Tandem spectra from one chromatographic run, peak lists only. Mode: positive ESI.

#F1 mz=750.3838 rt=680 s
388.3431 <10>
446.9193 <5>
617.5002 <11>
618.4911 <8>
653.2969 <7>
693.3297 <5>
706.8983 <5>
709.0718 <5>
709.3603 <100>
710.3598 <39>
711.3583 <52>
712.3601 <28>
713.3641 <4>

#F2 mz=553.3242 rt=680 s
158.9638 <8>
216.9109 <8>
223.0091 <6>
254.2767 <12>
269.1919 <7>
271.1842 <10>
271.3153 <6>
288.2109 <7>
289.1869 <6>
295.2304 <9>
299.3448 <8>
340.8527 <6>
352.8954 <11>
388.3459 <6>
441.2440 <7>
443.2244 <8>
455.2931 <7>
465.5208 <7>
466.4875 <7>
492.0746 <9>
492.7503 <6>
497.2618 <100>
498.2651 <40>
499.2749 <21>
500.2850 <15>
509.5332 <8>
516.2626 <7>
527.0677 <9>
534.4987 <9>
549.4705 <7>
550.5831 <21>
550.6138 <14>
551.3105 <7>
551.4660 <8>
551.5575 <12>
551.6092 <19>

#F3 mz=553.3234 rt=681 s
197.2156 <6>
198.9158 <8>
241.1304 <7>
268.2881 <7>
288.1721 <7>
289.1747 <7>
289.1984 <6>
296.3188 <6>
316.1829 <7>
318.2140 <6>
411.1446 <6>
441.2061 <22>
442.2176 <14>
443.6770 <9>
459.2938 <6>
460.7451 <6>
464.5465 <9>
475.4019 <7>
492.5062 <7>
492.5736 <7>
497.2626 <100>
498.2707 <33>
499.2552 <10>
507.5764 <6>
508.5345 <11>
518.5505 <6>
539.4767 <7>
550.3511 <6>
550.6146 <26>
550.8581 <7>
551.3757 <12>
551.4731 <15>
551.5742 <20>
551.6172 <20>
551.8103 <7>
553.3280 <9>

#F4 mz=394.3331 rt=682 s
107.9629 <6>
120.9747 <5>
134.0924 <9>
135.0015 <6>
135.0861 <5>
191.0238 <5>
215.0390 <6>
216.9138 <6>
227.8770 <5>
251.1530 <5>
274.1716 <5>
282.3083 <6>
319.2764 <5>
322.2372 <10>
323.2526 <9>
324.2530 <5>
392.2070 <5>
392.2780 <6>
392.3095 <5>
392.3528 <6>
394.3342 <100>

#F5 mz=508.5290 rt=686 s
102.0872 <3>
117.1073 <4>
127.9572 <3>
139.9297 <3>
150.9397 <3>
163.1157 <3>
200.1923 <3>
240.2288 <3>
241.2622 <3>
242.2722 <4>
243.9341 <3>
254.2819 <5>
256.2561 <11>
257.2565 <4>
270.3131 <3>
282.3143 <3>
284.2875 <3>
285.2902 <3>
286.2849 <3>
298.1683 <3>
298.3058 <3>
392.9918 <4>
423.4632 <3>
439.1568 <3>
442.5207 <3>
446.2674 <3>
469.9758 <3>
470.3087 <4>
491.5212 <3>
492.5362 <3>
493.4132 <4>
501.5634 <3>
505.3253 <4>
505.5079 <5>
505.8023 <3>
508.5286 <100>

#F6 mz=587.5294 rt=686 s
141.0762 <6>
173.0906 <6>
226.9465 <8>
259.0842 <6>
268.1643 <6>
284.2243 <6>
284.9107 <5>
336.0817 <5>
336.2495 <5>
344.8363 <6>
380.8288 <5>
386.1684 <5>
388.1538 <5>
394.7890 <6>
407.0105 <5>
423.0988 <5>
448.8694 <8>
453.2782 <5>
473.3107 <9>
474.9594 <5>
509.2457 <7>
510.3526 <10>
511.3620 <38>
512.3613 <10>
512.4260 <5>
519.5010 <6>
530.3710 <6>
567.4232 <12>
568.4473 <5>
582.9394 <5>
584.4446 <6>
584.5166 <6>
585.3204 <7>
585.4251 <11>
585.9265 <13>
587.5296 <100>

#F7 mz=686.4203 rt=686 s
158.9611 <5>
173.1535 <5>
218.9205 <6>
219.1178 <7>
251.0395 <5>
298.9042 <6>
349.4009 <5>
356.0430 <5>
363.2405 <10>
380.3047 <5>
388.3381 <5>
428.8907 <5>
501.3896 <5>
509.4389 <5>
511.2733 <5>
548.8268 <5>
573.9644 <7>
614.7104 <6>
617.1307 <6>
617.4913 <100>
618.4922 <36>
619.4944 <11>
683.3986 <7>
683.5001 <5>
683.5937 <5>
684.3910 <8>
684.4568 <4>
686.4172 <56>

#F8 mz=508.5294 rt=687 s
100.0683 <3>
188.0973 <3>
218.7733 <3>
221.8040 <3>
246.1349 <3>
254.2744 <5>
256.2572 <10>
264.7919 <3>
270.2803 <3>
273.2694 <3>
282.3027 <7>
283.3137 <2>
284.2841 <10>
285.2941 <6>
298.3092 <3>
310.3285 <3>
312.3188 <2>
323.1000 <2>
335.1519 <2>
341.3529 <3>
345.2430 <3>
351.7336 <3>
371.1579 <3>
395.2201 <3>
423.1684 <3>
438.7357 <2>
459.3236 <3>
467.3347 <3>
492.5261 <7>
493.9970 <2>
499.5196 <2>
505.4974 <3>
506.4999 <4>
508.5302 <100>

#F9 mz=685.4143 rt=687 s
129.0515 <8>
132.9581 <6>
134.9992 <7>
191.1064 <6>
200.9448 <8>
215.1441 <8>
243.9292 <6>
271.1678 <7>
285.8035 <6>
313.2769 <6>
315.8432 <6>
397.4310 <7>
420.2869 <8>
440.2210 <7>
457.1721 <7>
473.0182 <8>
511.3748 <7>
537.4861 <6>
566.5549 <7>
612.4476 <8>
616.9577 <6>
617.1901 <8>
617.4937 <100>
617.5870 <8>
617.9418 <6>
618.4958 <40>
619.5016 <32>
620.3337 <6>
620.4279 <7>
634.2559 <9>
664.4435 <6>
681.5346 <6>
682.4192 <9>
682.6313 <6>
683.4016 <7>
685.4152 <99>

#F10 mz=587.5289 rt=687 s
166.0853 <4>
183.0249 <4>
197.9710 <5>
216.9138 <6>
223.0864 <5>
257.1425 <8>
258.1432 <4>
358.0663 <6>
361.2556 <4>
377.0166 <6>
409.8220 <5>
416.9722 <4>
447.9044 <4>
448.8192 <5>
453.2867 <5>
482.7202 <5>
489.4821 <5>
501.5946 <5>
510.3584 <15>
511.3568 <46>
511.6244 <5>
512.3647 <18>
529.3787 <10>
530.3726 <6>
531.3737 <6>
541.3922 <5>
543.4641 <10>
555.8383 <5>
567.4049 <9>
568.3517 <5>
568.4286 <5>
584.3530 <5>
585.4271 <26>
585.5438 <5>
585.8997 <7>
587.5319 <100>

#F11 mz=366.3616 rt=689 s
84.0028 <8>
95.0809 <9>
97.1013 <16>
98.1365 <9>
100.0702 <11>
102.0832 <8>
107.0820 <10>
107.9629 <9>
109.0967 <12>
117.1116 <10>
121.0973 <11>
125.0872 <9>
135.1125 <10>
139.1045 <10>
142.1206 <9>
180.0190 <9>
188.9280 <11>
197.0787 <15>
206.8416 <8>
226.2006 <9>
228.9568 <9>
239.0919 <9>
241.2448 <12>
247.1320 <9>
282.3074 <36>
284.2780 <9>
289.2458 <9>
310.3032 <10>
323.9735 <8>
326.3282 <12>
331.3220 <10>
349.3408 <32>
350.3294 <8>
363.2519 <8>
364.2768 <10>
366.3624 <100>

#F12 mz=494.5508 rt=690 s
96.0460 <2>
201.1875 <2>
226.9451 <2>
242.1266 <2>
242.2756 <5>
243.2766 <2>
248.1593 <2>
252.8686 <2>
254.2868 <2>
255.2638 <2>
258.2695 <2>
270.3064 <4>
271.3099 <2>
272.2898 <2>
288.2312 <2>
291.0289 <2>
301.1882 <2>
305.1473 <2>
328.0810 <2>
337.3161 <2>
343.2194 <2>
352.3871 <2>
373.2005 <2>
374.9866 <2>
381.2018 <2>
396.4318 <2>
417.3177 <2>
426.9783 <2>
430.9004 <2>
435.2907 <2>
439.7493 <2>
446.0782 <2>
453.7698 <2>
491.3067 <2>
491.4611 <2>
494.5498 <100>

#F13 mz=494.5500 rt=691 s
165.0839 <2>
181.0952 <2>
184.8791 <2>
213.9779 <3>
215.8423 <2>
226.9406 <4>
240.2720 <2>
242.2780 <5>
268.2900 <3>
269.2885 <2>
270.3072 <4>
272.2833 <2>
273.3023 <2>
273.7137 <2>
277.1356 <2>
308.3193 <2>
311.1740 <2>
313.0023 <2>
344.8622 <2>
349.9294 <2>
352.4021 <3>
373.8044 <2>
395.7149 <2>
397.2882 <2>
401.0075 <2>
404.4848 <3>
417.7529 <2>
432.6828 <2>
440.0874 <3>
464.3878 <2>
476.2181 <2>
480.5276 <2>
487.5598 <2>
492.5238 <6>
494.5493 <100>

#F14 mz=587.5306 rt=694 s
124.1164 <4>
130.9349 <4>
135.1195 <4>
149.0993 <3>
158.9585 <4>
213.0909 <3>
226.9414 <3>
273.1181 <4>
276.0929 <3>
280.8655 <4>
284.1874 <4>
318.2246 <3>
325.0850 <3>
334.2999 <3>
337.0858 <3>
342.8508 <3>
350.6818 <3>
362.9296 <3>
379.8739 <3>
415.3766 <3>
452.9816 <3>
469.3288 <3>
475.5017 <3>
477.9221 <3>
483.3763 <3>
499.2038 <3>
511.3734 <3>
544.5289 <4>
559.8527 <3>
584.4565 <3>
584.8535 <4>
585.3397 <3>
585.4406 <4>
585.4548 <3>
585.9138 <4>
587.5303 <100>

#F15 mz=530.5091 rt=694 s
107.0838 <5>
133.0844 <5>
149.1260 <4>
164.1442 <5>
226.9425 <10>
227.9521 <6>
242.9200 <5>
254.2821 <4>
255.2669 <5>
256.7860 <5>
262.2041 <5>
324.9056 <6>
352.3310 <4>
398.3536 <4>
400.3526 <5>
420.8583 <5>
427.2683 <5>
434.7802 <5>
460.3778 <6>
463.1705 <5>
466.9475 <5>
471.3402 <5>
472.3345 <5>
500.3740 <6>
520.6766 <5>
523.9925 <5>
528.4302 <5>
528.5322 <15>
528.5903 <5>
530.5087 <100>

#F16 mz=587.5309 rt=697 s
151.1109 <5>
156.1034 <3>
173.0749 <4>
173.9059 <3>
174.0083 <3>
228.9508 <4>
243.9292 <3>
252.8623 <3>
255.2256 <4>
263.1783 <3>
295.1586 <4>
309.3371 <3>
310.3104 <3>
317.1852 <3>
333.1728 <4>
386.7983 <3>
410.4104 <3>
483.3632 <4>
511.3535 <5>
512.3449 <5>
522.5675 <3>
530.5001 <4>
541.4847 <4>
547.3917 <3>
547.4802 <3>
555.3223 <4>
582.3677 <3>
584.3867 <4>
585.8621 <4>
585.9139 <11>
587.5304 <100>

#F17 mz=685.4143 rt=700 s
59.0014 <8>
122.0783 <8>
132.9831 <6>
158.9592 <10>
216.9144 <23>
226.9456 <6>
270.9745 <8>
278.0575 <8>
283.2454 <8>
313.2700 <7>
329.2428 <7>
340.9996 <6>
362.9144 <7>
364.9038 <7>
367.2495 <7>
377.1866 <7>
388.8364 <8>
414.3631 <6>
417.7854 <6>
420.8651 <6>
431.3466 <6>
492.0702 <7>
508.5277 <6>
517.8285 <8>
518.6304 <7>
553.2988 <6>
554.9377 <6>
587.1274 <6>
615.4360 <7>
616.6315 <6>
617.4911 <13>
618.4915 <9>
633.5193 <6>
682.5462 <8>
683.5400 <9>
685.4146 <100>

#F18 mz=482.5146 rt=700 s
104.1284 <8>
112.0311 <9>
148.9705 <10>
158.9585 <7>
216.9168 <9>
223.9790 <10>
225.1273 <8>
230.2385 <8>
240.2689 <7>
248.9814 <9>
254.2702 <15>
255.2860 <9>
258.2551 <14>
259.2572 <8>
268.2946 <7>
270.3065 <10>
276.8806 <7>
278.9775 <8>
282.3083 <7>
295.1552 <9>
312.1613 <9>
345.2281 <7>
346.0940 <7>
371.9635 <8>
383.4043 <9>
399.2463 <8>
423.4182 <9>
434.8715 <8>
437.1488 <8>
445.7336 <9>
464.5149 <8>
465.5042 <7>
480.5303 <32>
482.5137 <100>

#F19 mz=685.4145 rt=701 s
213.1142 <6>
214.1468 <7>
226.9482 <7>
227.1295 <6>
271.8991 <7>
291.1987 <6>
312.2950 <8>
362.9146 <8>
379.1877 <6>
386.2348 <6>
400.3048 <7>
415.2224 <6>
418.3267 <6>
420.8747 <6>
430.7764 <7>
430.8797 <6>
450.9295 <6>
468.7900 <7>
494.9131 <6>
548.8129 <7>
562.4787 <8>
573.8452 <6>
600.8642 <6>
603.9368 <6>
606.2769 <7>
617.5008 <23>
618.4020 <6>
618.5022 <7>
620.4973 <6>
640.7735 <7>
641.0305 <6>
641.9479 <7>
649.0270 <6>
655.5078 <6>
683.4243 <6>
685.4166 <100>

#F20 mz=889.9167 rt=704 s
158.1541 <7>
158.9516 <7>
217.1777 <7>
226.9465 <8>
286.8981 <8>
294.9261 <8>
317.1852 <6>
321.8098 <7>
328.8782 <7>
348.7576 <7>
366.9712 <7>
382.3061 <7>
382.3908 <100>
383.3884 <20>
384.4053 <7>
421.2259 <8>
488.8614 <11>
490.8965 <7>
509.5343 <6>
510.5355 <7>
536.5637 <7>
539.2228 <7>
545.4192 <7>
548.2302 <6>
559.3630 <7>
579.2452 <6>
606.7328 <7>
616.7105 <7>
619.5161 <7>
623.7538 <7>
624.8130 <6>
669.1321 <6>
692.8036 <7>
728.9428 <7>
758.7195 <6>
778.7445 <9>

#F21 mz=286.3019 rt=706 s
143.0641 <5>
160.0771 <7>
162.0524 <5>
163.8486 <8>
172.0762 <8>
175.0583 <10>
177.9713 <5>
181.1369 <7>
187.0642 <5>
190.1665 <5>
192.8685 <5>
197.9990 <5>
216.9138 <6>
218.9205 <5>
221.0666 <5>
222.8991 <5>
231.8418 <6>
233.0769 <5>
239.9759 <5>
240.9172 <5>
242.0244 <8>
243.1341 <6>
246.1755 <5>
246.1974 <7>
255.1429 <5>
269.0841 <5>
276.0433 <7>
284.1639 <7>
284.2539 <5>
284.2895 <5>
284.3252 <10>
286.3004 <100>

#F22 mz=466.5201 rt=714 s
111.1082 <6>
135.0061 <10>
158.9560 <11>
175.9380 <6>
195.0999 <7>
198.9411 <6>
216.0939 <6>
226.1707 <6>
226.9435 <6>
243.9339 <7>
281.0991 <6>
294.9295 <6>
311.9187 <6>
328.8277 <8>
329.0050 <5>
329.1201 <6>
330.9966 <6>
332.1237 <6>
333.1546 <7>
344.6737 <7>
373.2120 <6>
409.3024 <7>
420.5114 <5>
463.2838 <5>
464.4072 <6>
466.5221 <100>

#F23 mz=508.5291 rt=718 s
128.0676 <2>
130.1185 <4>
141.1589 <2>
181.9575 <2>
186.1751 <3>
200.1021 <2>
228.1264 <2>
232.1147 <2>
236.0121 <2>
240.9203 <2>
242.2779 <3>
254.2761 <5>
256.2542 <12>
257.2551 <7>
259.2654 <2>
266.1831 <3>
270.3072 <4>
277.1721 <2>
282.3083 <7>
283.3106 <4>
284.2890 <9>
286.3102 <4>
338.3240 <2>
340.3604 <3>
382.1310 <2>
421.2259 <2>
428.6888 <3>
451.4453 <2>
474.3459 <2>
477.3630 <2>
492.5379 <6>
493.5421 <5>
501.5723 <3>
505.4940 <7>
506.5178 <4>
508.5278 <100>

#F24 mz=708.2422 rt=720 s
226.9455 <8>
299.0167 <11>
313.0833 <4>
315.0535 <10>
317.0181 <10>
317.0456 <8>
333.0545 <13>
335.0289 <5>
335.0566 <5>
377.0436 <6>
379.0454 <6>
383.0771 <6>
385.0646 <5>
415.0919 <8>
433.1030 <7>
435.1084 <7>
477.1175 <5>
478.1500 <5>
481.0643 <5>
595.1203 <6>
611.1609 <9>
612.1509 <6>
635.1580 <8>
651.1848 <36>
652.1893 <13>
653.1888 <23>
654.1924 <7>
667.2170 <100>
667.3789 <5>
668.2267 <40>
669.2075 <63>
670.2114 <17>
671.1986 <7>
672.2004 <6>
685.2303 <9>
708.2423 <66>

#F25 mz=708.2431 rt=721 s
299.0197 <11>
301.0121 <4>
315.0469 <6>
316.0519 <4>
317.0130 <5>
333.0569 <11>
383.0727 <10>
399.0749 <4>
411.0910 <5>
415.0985 <7>
417.0914 <7>
433.1104 <8>
434.1058 <4>
434.1346 <5>
461.0528 <8>
477.1423 <4>
589.2659 <4>
595.1206 <5>
611.1572 <12>
613.1606 <5>
614.1699 <6>
651.1902 <43>
652.1870 <29>
653.1865 <26>
654.1841 <7>
667.2178 <100>
667.7224 <8>
668.2235 <40>
668.7217 <9>
669.2125 <60>
669.3210 <4>
670.2141 <31>
671.1915 <8>
672.2137 <7>
685.2333 <4>
708.2416 <60>

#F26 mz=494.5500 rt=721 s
102.0852 <2>
158.9597 <3>
179.2294 <2>
181.0940 <2>
184.8814 <2>
204.9197 <2>
224.9451 <2>
226.9426 <8>
237.9147 <2>
240.2535 <2>
242.2465 <2>
242.2779 <4>
244.8097 <2>
254.2764 <2>
258.2679 <2>
270.3017 <5>
271.3015 <3>
287.9444 <2>
294.9329 <4>
300.1649 <2>
332.9693 <2>
358.9518 <3>
362.9269 <3>
366.6929 <2>
375.4107 <2>
381.3455 <3>
410.3701 <2>
434.9627 <2>
436.4749 <2>
464.5010 <3>
476.7263 <2>
478.5124 <3>
490.7113 <2>
492.5333 <3>
492.6884 <2>
494.5499 <100>

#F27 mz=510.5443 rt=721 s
254.2735 <13>
257.2639 <4>
260.7398 <4>
282.3059 <10>
284.2863 <7>
298.0893 <5>
374.9288 <4>
416.0055 <4>
458.9654 <4>
489.2091 <5>
492.5361 <8>
506.0037 <4>
507.3096 <6>
507.3843 <5>
508.5310 <100>
510.5431 <86>

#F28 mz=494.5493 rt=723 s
71.9770 <2>
90.9750 <3>
124.1031 <2>
150.9422 <2>
158.9577 <2>
164.9126 <2>
210.1695 <2>
211.2066 <3>
226.2429 <2>
226.9422 <5>
227.2435 <2>
240.2658 <3>
242.2370 <4>
242.2746 <7>
243.2810 <5>
254.2721 <2>
255.2924 <3>
256.2646 <2>
257.2646 <3>
260.1873 <3>
268.2883 <3>
270.2703 <6>
270.3089 <7>
284.2987 <3>
296.2160 <2>
354.8422 <2>
355.3823 <3>
372.1593 <3>
396.1425 <2>
396.3882 <2>
437.2029 <2>
477.1653 <2>
478.4661 <2>
479.5036 <2>
492.5370 <3>
494.5498 <100>

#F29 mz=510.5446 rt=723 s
116.1037 <5>
226.9478 <7>
232.1268 <5>
240.2613 <5>
240.8678 <5>
242.2810 <6>
242.9200 <5>
254.2755 <22>
255.2796 <5>
256.2540 <14>
258.2726 <16>
270.9679 <5>
272.1716 <6>
282.3106 <10>
284.2863 <8>
285.1444 <5>
286.2747 <6>
286.3026 <7>
287.2998 <8>
296.3268 <5>
311.3320 <5>
338.3257 <5>
426.3801 <6>
427.4041 <5>
465.4965 <7>
469.3182 <5>
492.5302 <14>
493.5382 <5>
500.4987 <7>
507.3138 <6>
507.4911 <6>
508.2134 <5>
508.2626 <5>
508.5294 <100>
508.8820 <5>
510.5462 <81>

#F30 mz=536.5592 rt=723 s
107.0632 <6>
189.9553 <5>
196.8301 <5>
216.8992 <5>
226.9357 <6>
242.2690 <6>
256.2632 <6>
258.2615 <6>
264.9117 <5>
265.9299 <6>
270.3196 <6>
282.3094 <6>
283.8587 <6>
284.2877 <14>
285.2900 <9>
294.9329 <6>
302.1785 <5>
312.3125 <5>
319.2123 <6>
322.3170 <5>
328.9901 <6>
354.3662 <6>
368.3717 <5>
426.8282 <5>
449.3798 <5>
455.9431 <6>
488.0784 <5>
494.4943 <5>
497.0051 <5>
507.5584 <5>
511.6694 <5>
523.6235 <5>
533.3023 <5>
533.5432 <5>
534.5407 <8>
536.5577 <100>

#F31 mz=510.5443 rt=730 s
86.9598 <4>
95.0848 <4>
105.0851 <4>
111.1166 <4>
158.9510 <4>
181.0458 <5>
183.1999 <4>
217.1161 <4>
217.8940 <6>
240.2627 <4>
243.9354 <4>
254.2714 <6>
255.2948 <5>
256.2529 <6>
268.2588 <5>
268.2881 <5>
282.3062 <19>
284.2892 <7>
286.2999 <11>
289.1577 <5>
310.3390 <6>
339.4211 <6>
373.3582 <4>
390.3606 <4>
394.2711 <4>
436.2463 <4>
451.3438 <4>
452.6512 <4>
469.5056 <5>
492.5337 <13>
493.5143 <6>
493.5432 <7>
496.8897 <4>
507.8813 <4>
508.5312 <37>
510.5462 <100>

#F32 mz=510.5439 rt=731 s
98.0675 <6>
99.0594 <4>
120.9834 <4>
141.0880 <5>
146.1178 <5>
152.0740 <4>
156.1705 <4>
175.0363 <5>
220.1088 <4>
226.9500 <8>
227.2345 <5>
254.2798 <7>
255.2756 <5>
255.3114 <4>
256.2520 <7>
257.0731 <5>
280.9022 <4>
282.3043 <17>
283.3127 <12>
284.2858 <5>
284.3183 <4>
286.3033 <7>
303.1688 <4>
303.8727 <4>
342.0111 <4>
354.8835 <5>
396.0118 <4>
441.1193 <5>
466.5175 <4>
471.0421 <4>
488.2543 <4>
492.5376 <14>
494.4482 <4>
494.5517 <4>
508.5331 <34>
510.5435 <100>

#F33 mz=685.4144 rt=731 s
107.9635 <6>
143.9988 <6>
177.1280 <7>
208.9019 <6>
218.9323 <9>
226.9456 <15>
284.9025 <8>
298.9765 <7>
302.8605 <6>
311.9363 <8>
321.8670 <9>
331.1270 <6>
341.2863 <6>
344.7439 <7>
357.1328 <6>
378.8893 <6>
380.3357 <7>
395.4021 <6>
413.4399 <6>
482.8120 <6>
497.2536 <6>
513.9634 <7>
546.8237 <6>
549.8531 <6>
550.9971 <6>
617.4831 <6>
618.4812 <7>
633.7447 <6>
645.6241 <6>
652.3980 <7>
681.9607 <9>
682.4025 <6>
682.4545 <6>
682.5618 <7>
682.6313 <8>
685.4162 <100>

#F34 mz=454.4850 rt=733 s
55.0757 <11>
110.8838 <10>
122.9440 <8>
136.8462 <11>
165.0021 <8>
182.9710 <8>
198.2175 <8>
205.1677 <10>
212.2289 <10>
216.8405 <8>
226.2430 <16>
227.2552 <8>
242.2752 <8>
254.2787 <34>
258.2783 <10>
259.1194 <8>
282.3058 <8>
284.3068 <8>
296.7267 <8>
339.0656 <12>
344.9139 <10>
371.0352 <8>
386.2818 <8>
387.2760 <13>
405.2096 <9>
436.3461 <7>
436.4748 <29>
437.4830 <10>
451.3438 <8>
452.2935 <9>
452.4820 <14>
454.4859 <100>

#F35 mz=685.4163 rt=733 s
45.0074 <8>
107.9629 <8>
144.0609 <8>
158.9554 <9>
169.1878 <6>
172.0657 <7>
175.9486 <8>
178.1147 <7>
195.1555 <8>
196.1187 <10>
216.9139 <9>
226.9435 <7>
254.9999 <8>
314.0278 <7>
352.8916 <8>
353.8719 <8>
381.0230 <7>
381.3455 <7>
386.8570 <9>
412.8494 <7>
422.8614 <7>
446.9276 <7>
479.7949 <8>
484.4927 <7>
523.0726 <9>
536.5637 <7>
546.8098 <8>
549.9017 <9>
560.4462 <9>
619.4963 <7>
678.2341 <7>
681.5585 <7>
682.4077 <8>
683.4365 <7>
683.5936 <8>
685.4144 <100>

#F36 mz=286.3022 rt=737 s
56.9870 <5>
94.0339 <6>
97.1021 <5>
162.1284 <5>
175.0548 <5>
176.0569 <6>
178.0722 <5>
186.0529 <6>
190.2214 <6>
241.1366 <5>
268.2872 <6>
282.2280 <6>
284.2993 <3>
284.3188 <8>
286.3015 <100>

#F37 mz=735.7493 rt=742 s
77.9327 <6>
146.1130 <5>
158.9711 <5>
173.1116 <5>
178.0032 <5>
180.9709 <5>
182.8849 <5>
200.9364 <5>
213.0037 <5>
226.9510 <7>
239.9543 <7>
241.8293 <6>
256.2313 <6>
312.2985 <6>
338.9813 <5>
339.2561 <5>
339.3405 <5>
362.8916 <6>
368.3784 <100>
369.3745 <20>
370.3833 <9>
371.3764 <7>
374.2932 <5>
392.3528 <6>
419.3327 <6>
430.8970 <5>
483.2888 <5>
511.5433 <5>
604.0590 <5>
647.7498 <6>
670.2188 <6>
687.7838 <5>
717.0146 <6>
733.0161 <5>
733.5208 <13>
733.7168 <5>

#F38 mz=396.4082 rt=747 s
116.9781 <4>
122.8778 <5>
123.1162 <4>
129.1577 <4>
145.1379 <5>
149.1236 <4>
158.1481 <9>
172.1615 <15>
180.9976 <5>
186.1833 <7>
195.1222 <4>
219.0795 <5>
226.1138 <3>
226.9495 <3>
227.0575 <4>
243.9168 <3>
282.2682 <4>
293.2809 <5>
324.3139 <3>
326.1444 <4>
327.1084 <4>
329.2031 <4>
340.4192 <5>
370.8052 <3>
379.2957 <3>
388.1342 <4>
390.7657 <4>
392.8300 <3>
394.3462 <7>
394.3857 <5>
396.4066 <100>

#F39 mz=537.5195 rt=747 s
92.0565 <9>
129.9869 <6>
172.8734 <6>
180.1685 <6>
222.0323 <6>
223.0596 <7>
225.0138 <6>
226.9368 <6>
230.9155 <7>
250.0440 <6>
256.2791 <8>
281.0376 <8>
281.2960 <27>
282.2715 <100>
283.2756 <23>
285.2889 <6>
286.3001 <6>
294.9295 <6>
299.0522 <6>
299.2888 <12>
300.3140 <11>
315.3023 <6>
329.1237 <7>
362.9599 <6>
378.2503 <8>
466.2166 <6>
471.2235 <6>
476.7567 <6>
495.4156 <6>
500.4808 <6>
519.5020 <13>
520.5585 <6>
520.6175 <6>
535.2275 <6>
535.4490 <14>
537.5164 <44>

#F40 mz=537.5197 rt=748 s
138.0432 <4>
241.9965 <4>
257.1497 <4>
274.1683 <4>
281.2859 <28>
282.2688 <100>
283.2052 <5>
283.2727 <41>
284.2825 <10>
298.3401 <5>
299.2959 <5>
300.2953 <4>
357.0576 <4>
362.9333 <5>
423.9220 <4>
434.8756 <4>
504.3039 <4>
532.7073 <4>
537.5221 <47>

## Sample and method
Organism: Pseudomonas aeruginosa and Staphylococcus aureus
Mass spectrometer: maXis
Preparation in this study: Ethyl acetate extraction of cultures; LC-MS on a maXis qTOF instrument.
Treatment: co-culture
Genotype: wild type (S. aureus JE2)
Extract: ethyl acetate
Dataset: Extractions of P. aeruginosa CF and S. aureus JE2 interactions
